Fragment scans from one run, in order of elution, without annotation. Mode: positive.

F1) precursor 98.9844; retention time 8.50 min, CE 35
98.984 [100]
80.974 [2]
71.061 [3]
71.049 [2]
70.065 [2]
62.956 [1]
56.973 [1]
56.957 [1]
56.050 [3]
53.039 [2]

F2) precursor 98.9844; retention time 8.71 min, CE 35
98.984 [100]
82.065 [2]
71.061 [3]
71.049 [4]
70.065 [1]
56.050 [3]
53.039 [1]

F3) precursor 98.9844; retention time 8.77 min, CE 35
98.984 [100]
80.974 [2]
71.061 [2]
71.049 [3]
70.065 [1]
69.034 [1]
56.051 [1]
56.050 [4]
53.039 [2]

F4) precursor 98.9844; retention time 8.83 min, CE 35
98.984 [100]
82.065 [1]
80.974 [2]
71.061 [3]
71.049 [2]
70.065 [1]
62.963 [2]
56.050 [3]
53.910 [1]
53.039 [2]

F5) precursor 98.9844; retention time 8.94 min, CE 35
98.984 [100]
79.054 [2]
75.104 [1]
71.061 [3]
71.049 [3]
65.936 [1]
62.963 [2]
60.893 [1]
56.050 [3]
53.039 [2]

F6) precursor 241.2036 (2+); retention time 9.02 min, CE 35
344.270 [15]
343.267 [100]
342.264 [45]
140.143 [15]
124.120 [36]
123.117 [72]
95.086 [11]
84.081 [28]
82.073 [24]
81.070 [73]

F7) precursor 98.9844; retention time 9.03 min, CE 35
98.985 [100]
81.070 [2]
80.974 [2]
71.061 [3]
71.049 [3]
70.065 [2]
62.963 [2]
58.065 [1]
56.050 [2]
55.054 [1]

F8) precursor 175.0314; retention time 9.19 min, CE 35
175.032 [20]
130.032 [13]
100.992 [10]
100.129 [11]
92.950 [16]
88.022 [57]
86.006 [16]
84.960 [100]
72.045 [19]
56.965 [77]

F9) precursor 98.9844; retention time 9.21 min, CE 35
98.985 [100]
80.974 [2]
71.061 [2]
71.049 [3]
70.065 [3]
56.050 [3]
53.039 [3]

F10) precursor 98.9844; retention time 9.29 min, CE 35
98.984 [100]
71.061 [1]
71.049 [3]
70.065 [2]
62.963 [2]
57.008 [1]
56.050 [3]
51.999 [1]
51.018 [1]

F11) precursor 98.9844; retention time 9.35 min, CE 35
98.984 [100]
95.907 [1]
80.974 [2]
71.061 [2]
71.049 [3]
70.065 [2]
62.963 [2]
61.948 [1]
60.960 [1]
56.050 [3]

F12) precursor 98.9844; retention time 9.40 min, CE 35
98.984 [100]
91.084 [1]
80.974 [2]
71.061 [3]
71.049 [3]
70.065 [2]
56.050 [3]
53.039 [3]

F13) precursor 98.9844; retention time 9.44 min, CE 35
98.984 [100]
71.061 [4]
71.049 [3]
70.065 [2]
60.908 [1]
56.050 [3]
55.018 [1]
53.039 [3]

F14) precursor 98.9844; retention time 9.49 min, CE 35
98.984 [100]
71.061 [2]
71.049 [3]
70.065 [2]
67.930 [1]
56.050 [3]

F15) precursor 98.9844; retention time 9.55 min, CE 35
98.984 [100]
87.106 [1]
80.974 [2]
74.911 [1]
71.060 [3]
71.049 [3]
54.981 [1]
53.039 [3]

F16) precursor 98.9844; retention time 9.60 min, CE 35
98.984 [100]
80.974 [2]
71.061 [3]
71.049 [3]
69.034 [2]
56.050 [3]
53.039 [3]

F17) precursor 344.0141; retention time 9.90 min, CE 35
251.777 [57]
202.097 [55]
188.867 [46]
140.093 [45]
112.100 [85]
93.037 [100]
78.962 [46]

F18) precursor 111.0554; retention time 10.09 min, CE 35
111.055 [100]
93.070 [36]

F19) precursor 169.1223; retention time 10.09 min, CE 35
135.856 [31]
123.081 [63]
109.065 [88]
108.959 [60]
106.944 [80]
81.070 [100]
79.054 [48]
78.949 [40]
73.882 [27]
60.938 [64]

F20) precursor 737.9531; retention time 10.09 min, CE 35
737.955 [100]
736.066 [9]
735.955 [10]
735.843 [16]
735.729 [7]
735.511 [9]
732.615 [8]
726.617 [9]
726.506 [18]
726.393 [10]

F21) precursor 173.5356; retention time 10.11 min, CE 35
121.867 [45]
118.066 [62]
108.920 [51]
103.944 [49]
91.054 [100]
89.062 [48]

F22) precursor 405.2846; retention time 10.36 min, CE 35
365.022 [64]
333.784 [69]
277.217 [100]
165.127 [75]
123.080 [89]
121.101 [94]
115.076 [100]
107.086 [75]
97.065 [68]
95.085 [88]

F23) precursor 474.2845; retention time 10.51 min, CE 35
443.084 [35]
196.126 [37]
151.993 [33]
143.050 [34]
135.081 [40]
121.065 [39]
119.086 [100]
115.076 [34]
105.070 [97]
81.070 [33]

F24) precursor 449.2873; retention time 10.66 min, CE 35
449.288 [100]
431.313 [1]
391.317 [2]
361.272 [2]
337.163 [2]
255.211 [1]
199.094 [1]
127.036 [2]
123.080 [2]
95.085 [1]

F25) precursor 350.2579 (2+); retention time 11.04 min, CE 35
387.241 [18]
350.257 [100]
313.205 [42]
295.194 [29]
231.644 [11]
231.143 [33]
223.049 [21]
149.012 [19]
131.002 [31]
112.028 [29]

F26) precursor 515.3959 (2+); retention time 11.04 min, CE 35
387.241 [11]
351.260 [10]
350.759 [61]
350.257 [100]
331.215 [8]
313.205 [10]
231.645 [6]
231.143 [21]
223.049 [8]
112.028 [9]

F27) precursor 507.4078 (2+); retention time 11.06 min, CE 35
373.263 [9]
372.266 [25]
371.264 [71]
343.269 [25]
342.770 [78]
342.269 [100]
313.274 [9]
223.656 [8]
223.154 [19]
207.071 [19]

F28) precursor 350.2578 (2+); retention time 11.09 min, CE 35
350.260 [5]
337.207 [31]
319.197 [100]
319.174 [4]

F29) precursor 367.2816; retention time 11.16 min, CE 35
367.282 [34]
339.238 [5]
335.243 [5]
335.167 [6]
324.001 [11]
321.227 [96]
303.217 [100]
264.988 [10]
239.009 [10]
95.085 [5]

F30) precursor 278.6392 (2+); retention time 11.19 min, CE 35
317.179 [5]
278.639 [15]
250.938 [8]
240.099 [4]
184.073 [8]
166.543 [5]
149.023 [100]
138.529 [6]
104.107 [6]
84.960 [5]

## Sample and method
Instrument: Thermo Orbitrap ID-X tribrid
Run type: pooled QC
Sample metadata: material: Blood (plasma); chromatography: Reversed phase; Thermo Accucore C18 (100 2.1mm, 2.6um)
Study: Metabolomics of COVID patients
